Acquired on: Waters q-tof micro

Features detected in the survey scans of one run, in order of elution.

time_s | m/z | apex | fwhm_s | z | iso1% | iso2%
227 | 846.525 | 6.2e3 | 8 | 1 | 58 | -
227 | 810.593 | 4.0e3 | 3 | 1 | 39 | -
227 | 760.571 | 3.0e3 | 3 | - | - | -
227 | 715.518 | 1.7e3 | 3 | - | - | -
227 | 699.541 | 4.7e3 | 3 | 1 | 56 | -
227 | 613.519 | 4.1e3 | 4 | 1 | 49 | -
227 | 760.496 | 2.7e3 | 2 | 1 | 34 | 29
228 | 790.571 | 9.4e3 | 4 | 1 | 47 | -
228 | 755.545 | 2.5e3 | 2 | - | - | -
228 | 736.581 | 1.8e3 | 4 | - | - | -
228 | 792.588 | 1.6e3 | 2 | - | - | -
228 | 597.488 | 1.5e3 | 3 | - | - | -
228 | 765.526 | 4.8e3 | 4 | 1 | 61 | -
228 | 770.497 | 2.0e3 | 5 | - | - | -
228 | 770.564 | 1.7e3 | 3 | - | - | -
228 | 855.556 | 1.7e3 | 2 | - | - | -
228 | 795.580 | 1.7e3 | 2 | 1 | 31 | -
228 | 812.545 | 1.5e3 | 4 | 1 | 45 | -
228 | 870.536 | 3.7e3 | 6 | 1 | 42 | -
228 | 714.541 | 2.5e3 | 3 | - | - | -
228 | 814.616 | 1.7e3 | 5 | - | - | -
228 | 805.547 | 1.4e3 | 3 | - | - | -
228 | 818.507 | 6.5e3 | 3 | - | - | -
229 | 785.589 | 1.8e3 | 2 | 1 | 64 | -
229 | 776.574 | 1.7e3 | 2 | - | - | -
229 | 864.621 | 1.4e3 | 3 | - | - | -
229 | 721.508 | 2.8e3 | 3 | 1 | 49 | -
229 | 837.548 | 1.4e3 | 3 | - | - | -
230 | 720.491 | 3.8e3 | 3 | - | - | -
230 | 815.597 | 2.1e3 | 5 | - | - | -
230 | 755.548 | 1.8e3 | 1 | - | - | -
230 | 844.527 | 7.6e3 | 8 | 1 | 60 | -
230 | 313.273 | 1.6e3 | 2 | - | - | -
230 | 896.536 | 2.6e3 | 5 | 1 | 55 | 21
230 | 816.598 | 1.8e3 | 2 | - | - | -
230 | 770.549 | 1.5e3 | 3 | - | - | -
230 | 863.513 | 1.4e3 | 5 | - | - | -
230 | 720.530 | 2.9e3 | 3 | - | - | -
230 | 689.484 | 2.0e3 | 2 | - | - | -
230 | 863.551 | 1.5e3 | 3 | - | - | -
